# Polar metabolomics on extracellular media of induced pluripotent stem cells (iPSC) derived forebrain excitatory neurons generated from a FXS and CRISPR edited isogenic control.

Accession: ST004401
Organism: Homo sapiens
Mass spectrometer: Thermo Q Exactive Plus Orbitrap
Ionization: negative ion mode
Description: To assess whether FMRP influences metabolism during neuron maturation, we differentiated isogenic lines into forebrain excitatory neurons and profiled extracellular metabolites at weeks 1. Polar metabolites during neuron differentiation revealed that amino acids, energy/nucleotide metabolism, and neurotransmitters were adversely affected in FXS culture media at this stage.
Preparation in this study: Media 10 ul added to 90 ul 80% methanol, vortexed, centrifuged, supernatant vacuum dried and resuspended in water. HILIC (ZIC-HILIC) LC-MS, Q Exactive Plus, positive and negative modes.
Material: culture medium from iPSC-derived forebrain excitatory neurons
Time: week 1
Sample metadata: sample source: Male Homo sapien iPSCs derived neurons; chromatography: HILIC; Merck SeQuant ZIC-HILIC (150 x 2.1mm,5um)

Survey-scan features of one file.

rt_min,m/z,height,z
5.04,148.070,6.4e4,-
5.04,123.066,6.4e4,-
5.04,176.071,5.5e4,-
5.04,123.038,4.9e4,-
5.04,248.115,4.5e4,-
5.04,236.124,3.7e4,-
5.04,532.177,3.4e4,-
5.07,117.020,2.2e5,-
5.07,164.058,1.2e5,-
5.07,305.127,4.4e4,-
5.07,245.116,4.4e4,-
5.07,115.920,4.4e4,-
5.07,283.120,3.7e4,-
5.07,245.067,3.3e4,-
5.07,515.107,6.8e4,-
5.09,164.080,1.4e5,-
5.09,355.136,5.2e4,-
5.09,356.160,4.5e4,-
5.09,253.131,3.9e4,-
5.12,126.019,6.6e4,-
5.12,96.044,6.2e4,-
5.12,84.019,6.2e4,-
5.12,72.992,6.1e4,-
5.12,137.071,5.7e4,-
5.12,233.104,3.6e4,-
5.12,257.104,3.2e4,-
5.14,165.091,7.8e4,-
5.14,154.086,5.8e4,-
5.14,143.070,4.8e4,-
5.14,236.105,4.4e4,-
5.14,539.134,3.3e4,-
5.19,117.020,2.8e5,-
5.19,164.046,2.7e5,-
5.19,211.073,2.3e5,-
5.19,199.073,2.1e5,-
5.19,243.100,2.1e5,-
5.19,143.035,2.1e5,-
5.19,165.077,2.0e5,-
5.19,164.082,2.0e5,-
5.19,182.046,1.9e5,-
